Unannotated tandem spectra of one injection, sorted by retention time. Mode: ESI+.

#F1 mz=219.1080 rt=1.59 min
219.1071:100 217.1010:71 202.1097:12 177.0202:35 176.9822:14 172.1333:12 133.0679:19 116.9661:12 92.9660:19 90.0524:26

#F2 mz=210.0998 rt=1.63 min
195.1205:51 191.0882:11 164.0991:10 163.0950:100 133.0800:12 107.0660:9 103.0362:57 89.0587:40 87.0412:28 77.0586:22

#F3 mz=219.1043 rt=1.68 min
219.1070:53 217.1031:100 211.1107:6 196.1127:6 182.0944:8 180.0311:6 166.1069:7 136.0722:6 97.0673:8 86.0942:6

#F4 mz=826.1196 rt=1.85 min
623.0291:19 622.0271:100 558.0215:9 540.0031:10 475.9900:9 457.9859:6 206.0963:8 205.0966:22 188.0712:21 146.0580:12

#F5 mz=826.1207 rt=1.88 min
623.0282:16 622.0294:100 558.0125:3 540.0080:4 477.9889:4 206.1023:6 205.0944:22 189.0712:7 188.0690:20 146.0594:4

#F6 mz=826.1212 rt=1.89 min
623.0286:18 622.0282:100 558.0186:3 540.0013:7 475.9929:3 206.0983:5 205.0947:30 189.0706:3 188.0687:36 146.0590:6

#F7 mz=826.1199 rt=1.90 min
624.0340:3 623.0269:14 622.0291:100 540.0038:9 477.9861:3 476.0029:3 206.0966:5 205.0956:32 188.0702:26 146.0580:3

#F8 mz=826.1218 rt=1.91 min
623.0388:9 622.0292:100 621.9589:3 540.0060:7 477.9878:2 206.1001:2 205.0950:29 189.0734:2 188.0690:16 146.0566:3

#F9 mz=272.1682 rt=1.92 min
254.1634:12 253.0769:26 237.1285:49 220.1236:11 219.1204:83 165.0577:13 131.0683:12 130.0482:10 116.0668:29 87.0428:100

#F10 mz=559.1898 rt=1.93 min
206.1012:9 205.0957:100 189.0761:14 188.0681:89 163.0343:5 159.0886:5 146.0595:19 144.0794:6 136.0587:5 118.0635:5

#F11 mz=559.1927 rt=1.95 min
258.1090:9 206.0986:22 205.0945:100 189.0701:21 188.0695:98 163.0375:8 146.0576:30 144.0836:8 136.0582:13 118.0845:7

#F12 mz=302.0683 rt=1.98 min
302.0710:63 285.0436:33 214.0234:19 213.0202:100 195.0121:12 185.1625:13 185.0234:33 167.0148:64 159.1104:18 139.0208:48

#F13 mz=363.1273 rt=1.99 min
363.1296:100 361.2184:9 345.1086:5 243.1254:6 170.0894:10 166.0462:9 153.0633:8 135.0582:5 124.0355:5 109.0750:10

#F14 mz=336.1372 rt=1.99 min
336.1357:24 317.1268:18 292.1461:15 291.1417:100 247.1518:18 206.0872:12 153.0656:16 126.1011:13 109.0748:33 80.0473:19

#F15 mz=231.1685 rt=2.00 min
231.1695:95 213.1566:4 186.1665:3 185.1611:7 132.0995:11 118.0837:4 117.0739:6 116.0679:7 87.0976:7 86.0950:100

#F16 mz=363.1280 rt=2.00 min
363.1284:100 319.1376:5 247.1516:5 196.0713:4 170.0910:11 166.0484:3 153.0627:9 126.1012:10 122.0598:5 109.0734:5

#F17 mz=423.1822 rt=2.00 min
423.1848:100 271.1302:5 261.1310:23 254.0854:8 183.1116:24 147.1111:8 139.1172:7 127.0885:7 122.0943:8 120.0508:5

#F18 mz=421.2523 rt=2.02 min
409.7183:6 261.1277:7 239.1478:17 219.0797:4 184.1113:15 183.1107:100 152.0336:5 140.0886:5 139.1219:90 122.0933:26

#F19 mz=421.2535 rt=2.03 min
419.2218:2 261.1352:2 185.1117:3 184.1134:12 183.1115:100 140.1243:3 139.1208:69 139.0922:2 123.0945:2 122.0952:34

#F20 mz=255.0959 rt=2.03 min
255.0952:6 240.1536:5 239.1468:100 191.0788:5 177.1114:8 164.0696:6 151.0950:4 133.0848:22 120.0800:5 89.0582:33

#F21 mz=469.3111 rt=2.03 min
239.1468:11 239.0200:5 232.1740:12 231.1694:100 230.9736:5 229.1518:31 185.1644:7 116.0687:12 87.0969:7 86.0944:25

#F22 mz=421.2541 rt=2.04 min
421.2526:1 229.1461:1 184.1148:7 183.1112:100 169.0988:1 140.1246:4 139.1212:63 123.0993:3 122.0947:29 120.0790:2

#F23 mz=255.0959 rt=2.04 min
255.0956:8 240.1503:4 239.1468:100 209.0901:2 191.0798:7 177.1084:6 164.0683:8 133.0837:31 120.0778:7 89.0583:30

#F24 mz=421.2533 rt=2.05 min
421.2505:2 239.1442:2 184.1143:8 183.1106:100 147.0905:1 140.1257:6 139.1215:75 122.0947:30 120.0801:1

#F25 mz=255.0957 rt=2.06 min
255.0954:7 240.1514:4 239.1468:100 191.0810:7 177.1104:8 164.0685:7 151.0959:4 133.0840:29 120.0786:5 89.0580:36

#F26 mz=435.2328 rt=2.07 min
327.1598:5 319.1405:4 247.1248:4 203.0035:5 184.1151:7 183.1104:100 165.0539:6 139.1219:77 123.0968:5 122.0942:33

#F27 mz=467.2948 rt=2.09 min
465.1992:5 278.1244:5 272.1466:5 231.1623:20 230.0703:5 229.1528:100 173.0835:6 139.1298:5 116.0672:12 86.0964:6

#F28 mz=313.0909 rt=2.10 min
311.1212:16 299.0749:16 264.1009:11 213.0992:11 197.1287:12 180.0332:19 173.0819:11 134.0957:21 121.0268:100 85.0275:12

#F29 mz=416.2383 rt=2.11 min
416.2383:76 353.0783:8 337.0974:10 274.1145:9 254.1840:100 236.1679:14 228.0872:9 208.0384:11 166.0887:9 147.0465:9

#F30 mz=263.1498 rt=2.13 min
261.1376:12 245.0901:12 189.0777:16 188.0703:21 175.0940:12 144.0817:13 132.0759:15 131.0674:16 88.0467:13 87.0432:100

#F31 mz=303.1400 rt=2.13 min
303.1381:100 294.1328:10 243.1231:6 213.1547:8 121.0281:6 117.0690:6 116.0666:7 111.0554:7 110.0706:16 105.0679:7

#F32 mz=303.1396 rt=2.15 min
303.1380:100 298.7876:7 285.1244:5 284.2793:6 284.1276:8 216.0336:5 203.0807:7 146.9693:5 116.0683:7 86.0945:10

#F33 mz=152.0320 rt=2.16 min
152.0335:72 134.0587:5 130.0404:6 129.0191:11 123.0009:7 122.0218:100 120.0056:5 106.0200:6 91.0535:6 89.0600:5

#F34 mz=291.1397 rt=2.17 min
291.1399:100 289.0917:7 259.1147:75 257.0299:8 211.0410:7 202.0383:10 165.0468:8 151.0335:7 129.0955:7 110.0687:8

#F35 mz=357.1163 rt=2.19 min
355.1392:4 339.1016:5 211.1069:9 178.0886:7 166.0554:18 165.0521:100 163.0372:5 132.0993:5 124.0460:5 123.0420:69

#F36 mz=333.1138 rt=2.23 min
333.1128:100 291.1471:15 247.1556:12 226.9799:9 188.1305:8 183.1090:7 136.0771:6 121.0297:6 120.0079:6 86.0948:7

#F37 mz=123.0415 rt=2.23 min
123.0434:100 117.0187:4 105.0650:7 105.0368:2 94.0635:4 94.0267:3 80.0558:4 77.0347:4

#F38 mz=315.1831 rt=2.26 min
297.1519:67 280.1452:14 279.1433:100 208.0449:26 191.0869:25 147.0634:47 133.0828:29 103.0372:94 89.0579:26 87.0400:19

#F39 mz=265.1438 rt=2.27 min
265.1455:74 248.1414:20 247.1314:14 211.1122:18 201.1264:13 159.0823:13 135.0783:24 121.0827:17 120.0784:100 119.0830:20

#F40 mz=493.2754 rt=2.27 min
491.2432:8 491.2158:10 324.1814:7 310.1422:8 293.1037:7 212.1054:14 211.1069:100 195.1193:12 122.0942:9 120.0776:9

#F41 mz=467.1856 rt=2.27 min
467.1889:100 465.1375:65 452.1920:9 451.1971:21 297.1253:9 263.0712:10 226.0706:9 172.1174:9 120.0758:11 86.0937:10

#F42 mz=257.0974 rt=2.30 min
257.0983:100 239.1493:20 238.0407:5 226.9999:5 223.0531:4 211.0875:4 175.1149:6 167.0685:5 129.0983:4 126.0689:5

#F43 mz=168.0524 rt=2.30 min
168.0522:100 163.0255:5 148.0505:5 146.0426:19 143.9949:4 139.0490:11 126.0469:15 111.0780:5 89.0593:7 84.9593:4

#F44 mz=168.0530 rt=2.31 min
168.0529:100 151.0862:4 148.0555:26 140.0485:4 139.0492:23 126.0415:20 125.9834:7 100.9924:3 89.0574:3 84.9571:12

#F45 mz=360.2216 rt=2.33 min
325.1798:13 308.1772:15 307.1750:70 219.1213:54 201.1102:10 175.0952:11 165.0552:14 131.0704:28 89.0571:15 87.0424:100

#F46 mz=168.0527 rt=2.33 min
168.0515:100 155.0417:11 148.0596:24 139.0523:10 135.0442:8 133.0307:15 130.1104:8 117.1497:9 115.0547:7 84.9588:19

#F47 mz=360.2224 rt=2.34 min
360.2201:15 342.2121:9 325.1842:9 308.1751:17 307.1727:58 219.1192:31 175.0955:16 133.0842:11 131.0679:21 87.0428:100

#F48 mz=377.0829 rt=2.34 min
377.0855:100 361.1438:20 359.0740:9 315.1261:7 263.1232:6 175.1064:6 164.0349:5 163.0354:8 135.0446:7 86.0956:8

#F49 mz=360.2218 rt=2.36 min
360.2173:13 308.1814:18 307.1741:58 219.1232:32 215.1377:19 201.1107:9 131.0692:22 116.0683:10 89.0580:24 87.0426:100

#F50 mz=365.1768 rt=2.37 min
365.1757:100 363.1652:4 348.1698:4 347.1646:40 329.3680:2 190.0474:2 176.0685:2 174.0344:3 140.0163:2 87.0800:4

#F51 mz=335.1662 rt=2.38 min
335.1656:100 333.1490:5 333.1139:8 304.1415:7 303.1402:56 247.1415:9 188.0705:6 177.0723:3 130.0665:4 117.0381:3

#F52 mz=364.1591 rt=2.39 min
364.1600:100 347.1667:71 289.1519:20 190.0517:12 159.0356:10 140.0142:10 122.0281:10 120.0800:16 87.0758:13 86.0681:32

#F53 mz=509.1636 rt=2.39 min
509.1631:100 349.1786:14 329.2044:7 328.2081:8 327.1991:45 215.1335:7 163.0369:7 133.0846:16 120.0792:8 89.0576:16

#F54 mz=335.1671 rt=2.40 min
335.1678:100 316.1241:6 315.1349:4 304.1466:8 303.1403:49 247.1483:9 222.9777:4 173.0981:4 163.0409:4 120.0794:9

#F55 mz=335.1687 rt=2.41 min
335.1670:100 316.1291:8 303.1398:54 247.1449:11 219.1453:11 205.0700:14 188.0699:7 163.0305:10 153.0626:10 120.0791:13

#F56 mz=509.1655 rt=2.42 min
509.1648:100 506.2336:7 443.7171:7 349.1793:7 328.2032:11 327.2005:8 281.0980:8 245.1852:9 221.0553:10 189.0513:7

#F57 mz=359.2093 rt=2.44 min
341.1794:78 324.1729:17 323.1700:100 235.1164:20 191.0917:31 147.0633:51 133.0847:33 103.0374:67 89.0582:34 87.0417:24

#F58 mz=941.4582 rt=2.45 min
941.4656:100 726.3576:21 725.3447:47 612.3322:25 611.3438:68 396.2290:25 395.2275:52 294.1736:17 212.1443:17 195.1098:19

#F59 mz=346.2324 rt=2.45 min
344.2262:6 329.2047:4 328.2031:25 327.1998:100 239.1469:3 221.1365:4 177.1103:17 134.0879:3 133.0842:35 89.0582:30

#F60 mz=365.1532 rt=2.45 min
365.1554:47 363.1613:100 363.0955:2 362.9714:1 322.1253:1 319.1342:6 275.1082:2 116.0705:1

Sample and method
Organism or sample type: Homo sapiens
MS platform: maXis impact HD
Extract: 90% ethanol-water
Method: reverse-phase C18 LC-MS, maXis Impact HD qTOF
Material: stool (fecal swab)
Data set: American Gut Phase 1 - Metabolomics
